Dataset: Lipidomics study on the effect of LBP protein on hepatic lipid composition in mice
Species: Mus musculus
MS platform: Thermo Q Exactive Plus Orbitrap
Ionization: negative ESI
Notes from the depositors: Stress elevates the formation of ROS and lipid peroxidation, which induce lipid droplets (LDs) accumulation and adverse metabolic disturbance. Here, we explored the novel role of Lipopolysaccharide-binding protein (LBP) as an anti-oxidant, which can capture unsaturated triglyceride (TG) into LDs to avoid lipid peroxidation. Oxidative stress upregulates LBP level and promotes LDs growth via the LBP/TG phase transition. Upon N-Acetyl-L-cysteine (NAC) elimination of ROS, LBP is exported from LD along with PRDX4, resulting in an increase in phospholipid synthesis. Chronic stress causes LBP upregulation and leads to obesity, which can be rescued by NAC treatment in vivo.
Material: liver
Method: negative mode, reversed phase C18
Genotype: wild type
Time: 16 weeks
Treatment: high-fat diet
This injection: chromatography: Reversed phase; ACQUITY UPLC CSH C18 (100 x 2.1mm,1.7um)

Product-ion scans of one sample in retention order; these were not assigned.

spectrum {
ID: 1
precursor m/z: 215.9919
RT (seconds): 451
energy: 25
"Ion m/z","Relative intensity [%]"
"215.992","100"
"144.007","2"
}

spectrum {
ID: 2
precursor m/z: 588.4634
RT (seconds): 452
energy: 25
"Ion m/z","Relative intensity [%]"
"588.463","100"
"147.126","1"
"147.111","1"
"126.903","1"
}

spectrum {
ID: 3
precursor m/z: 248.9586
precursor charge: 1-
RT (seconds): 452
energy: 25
"Ion m/z","Relative intensity [%]"
"180.910","25"
"136.908","2"
"112.984","100"
}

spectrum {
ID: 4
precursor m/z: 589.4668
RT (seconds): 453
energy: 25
"Ion m/z","Relative intensity [%]"
"589.467","100"
"384.869","1"
"248.958","2"
"188.109","1"
"180.971","1"
"180.897","1"
"126.903","1"
"112.984","3"
}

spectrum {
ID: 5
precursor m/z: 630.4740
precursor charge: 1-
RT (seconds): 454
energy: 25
"Ion m/z","Relative intensity [%]"
"630.474","74"
"364.304","3"
"364.251","100"
"81.951","3"
}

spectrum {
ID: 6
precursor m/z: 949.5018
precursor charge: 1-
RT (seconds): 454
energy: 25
"Ion m/z","Relative intensity [%]"
"881.514","100"
"784.300","4"
"553.275","12"
"391.224","11"
"380.734","4"
"327.231","12"
"314.664","3"
"297.036","4"
"283.241","6"
"255.230","12"
"241.010","13"
"229.980","4"
"222.999","5"
"152.994","5"
"97.946","4"
}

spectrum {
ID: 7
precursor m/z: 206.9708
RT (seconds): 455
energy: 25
"Ion m/z","Relative intensity [%]"
"206.971","47"
"164.894","3"
"162.981","100"
"161.044","2"
"121.028","4"
"118.991","14"
}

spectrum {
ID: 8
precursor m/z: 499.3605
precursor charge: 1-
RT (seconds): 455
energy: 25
"Ion m/z","Relative intensity [%]"
"499.361","43"
"403.836","5"
"294.886","17"
"269.213","6"
"261.132","48"
"255.231","100"
"243.122","40"
"226.964","7"
"225.030","6"
"196.035","6"
"187.095","50"
"174.954","11"
"158.977","9"
"125.095","93"
"111.079","7"
"88.111","6"
}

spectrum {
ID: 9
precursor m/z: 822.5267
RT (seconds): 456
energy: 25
"Ion m/z","Relative intensity [%]"
"822.533","51"
"762.509","100"
"330.249","50"
"329.246","49"
"327.229","46"
"305.244","26"
"303.231","98"
"282.249","50"
"281.247","76"
"251.199","44"
"233.874","21"
"227.199","28"
"226.866","78"
"141.984","23"
"113.095","21"
}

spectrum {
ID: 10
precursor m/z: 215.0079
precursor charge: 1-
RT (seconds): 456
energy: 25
"Ion m/z","Relative intensity [%]"
"215.056","1"
"215.047","1"
"215.008","100"
"214.959","1"
}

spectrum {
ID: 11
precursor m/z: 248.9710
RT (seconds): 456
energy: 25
"Ion m/z","Relative intensity [%]"
"248.971","100"
"180.910","27"
"136.908","3"
"112.984","95"
}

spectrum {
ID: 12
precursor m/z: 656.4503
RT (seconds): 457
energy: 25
"Ion m/z","Relative intensity [%]"
"588.463","100"
"378.898","3"
"180.899","2"
"112.983","4"
"110.927","3"
"78.038","2"
}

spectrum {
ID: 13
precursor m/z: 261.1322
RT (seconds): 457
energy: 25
"Ion m/z","Relative intensity [%]"
"261.133","53"
"214.925","12"
"210.914","4"
"202.234","3"
"200.189","3"
"187.096","100"
"134.862","4"
"126.903","15"
"125.095","42"
"83.049","4"
}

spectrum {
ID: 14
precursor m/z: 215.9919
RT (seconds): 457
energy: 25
"Ion m/z","Relative intensity [%]"
"215.991","100"
"144.007","2"
}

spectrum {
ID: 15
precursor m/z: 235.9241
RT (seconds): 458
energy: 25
"Ion m/z","Relative intensity [%]"
"235.923","15"
"190.926","29"
"168.025","99"
"157.720","13"
"151.025","14"
"146.937","29"
"103.919","100"
"87.924","26"
}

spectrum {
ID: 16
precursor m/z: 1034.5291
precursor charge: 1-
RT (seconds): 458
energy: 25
"Ion m/z","Relative intensity [%]"
"777.954","3"
"229.393","6"
"224.479","4"
"180.972","6"
"167.580","3"
"112.984","100"
}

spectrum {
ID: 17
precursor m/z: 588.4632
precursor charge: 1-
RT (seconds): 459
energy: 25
"Ion m/z","Relative intensity [%]"
"588.463","100"
"301.555","1"
"147.111","1"
}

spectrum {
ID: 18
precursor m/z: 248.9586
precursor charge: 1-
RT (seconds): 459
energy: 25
"Ion m/z","Relative intensity [%]"
"180.971","2"
"180.910","24"
"136.908","3"
"112.984","100"
}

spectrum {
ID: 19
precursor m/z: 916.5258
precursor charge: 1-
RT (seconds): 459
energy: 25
"Ion m/z","Relative intensity [%]"
"835.438","3"
"711.751","3"
"525.129","3"
"327.229","5"
"230.229","4"
"112.984","100"
"83.027","3"
}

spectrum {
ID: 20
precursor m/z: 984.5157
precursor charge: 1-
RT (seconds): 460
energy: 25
"Ion m/z","Relative intensity [%]"
"611.763","8"
"544.534","7"
"347.268","9"
"159.838","6"
"112.984","100"
}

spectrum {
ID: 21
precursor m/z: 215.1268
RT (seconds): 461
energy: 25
"Ion m/z","Relative intensity [%]"
"215.126","1"
"215.057","1"
"215.047","1"
"215.008","100"
"214.959","1"
}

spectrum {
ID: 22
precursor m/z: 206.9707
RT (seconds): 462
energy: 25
"Ion m/z","Relative intensity [%]"
"206.971","45"
"164.894","2"
"162.981","100"
"161.044","2"
"139.000","4"
"121.028","4"
"118.991","14"
}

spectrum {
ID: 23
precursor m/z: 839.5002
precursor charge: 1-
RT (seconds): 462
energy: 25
"Ion m/z","Relative intensity [%]"
"771.513","73"
"532.787","3"
"477.457","3"
"310.266","3"
"304.236","3"
"281.273","2"
"281.246","100"
"279.231","92"
"234.925","3"
"233.963","3"
"144.875","3"
"129.975","3"
}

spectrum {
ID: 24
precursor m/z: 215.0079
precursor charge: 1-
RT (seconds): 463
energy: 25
"Ion m/z","Relative intensity [%]"
"215.057","1"
"215.046","1"
"215.008","100"
"214.959","1"
}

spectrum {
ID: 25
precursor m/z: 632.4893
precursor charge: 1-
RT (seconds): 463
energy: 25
"Ion m/z","Relative intensity [%]"
"632.489","100"
"587.201","1"
"452.987","1"
"406.260","1"
"364.249","4"
"168.020","1"
"158.132","1"
"158.119","1"
"135.914","1"
}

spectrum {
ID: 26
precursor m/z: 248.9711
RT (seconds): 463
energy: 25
"Ion m/z","Relative intensity [%]"
"248.971","100"
"180.971","2"
"180.910","22"
"136.908","2"
"112.984","82"
}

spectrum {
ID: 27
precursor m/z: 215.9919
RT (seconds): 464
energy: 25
"Ion m/z","Relative intensity [%]"
"215.991","100"
"144.007","2"
}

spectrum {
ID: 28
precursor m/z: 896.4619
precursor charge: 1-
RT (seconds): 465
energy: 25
"Ion m/z","Relative intensity [%]"
"896.465","18"
"886.038","3"
"828.475","100"
"741.440","15"
"590.247","9"
"518.248","29"
"431.215","5"
"391.223","32"
"327.231","10"
"289.227","3"
"262.009","3"
"255.231","29"
"152.994","18"
"93.126","3"
"92.052","3"
"78.958","3"
}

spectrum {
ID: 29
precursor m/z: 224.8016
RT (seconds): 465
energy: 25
"Ion m/z","Relative intensity [%]"
"224.802","100"
"181.120","3"
"157.009","2"
"137.096","2"
"126.904","5"
}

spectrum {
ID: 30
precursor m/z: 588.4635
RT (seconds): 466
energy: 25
"Ion m/z","Relative intensity [%]"
"588.463","100"
"147.113","1"
"126.903","2"
}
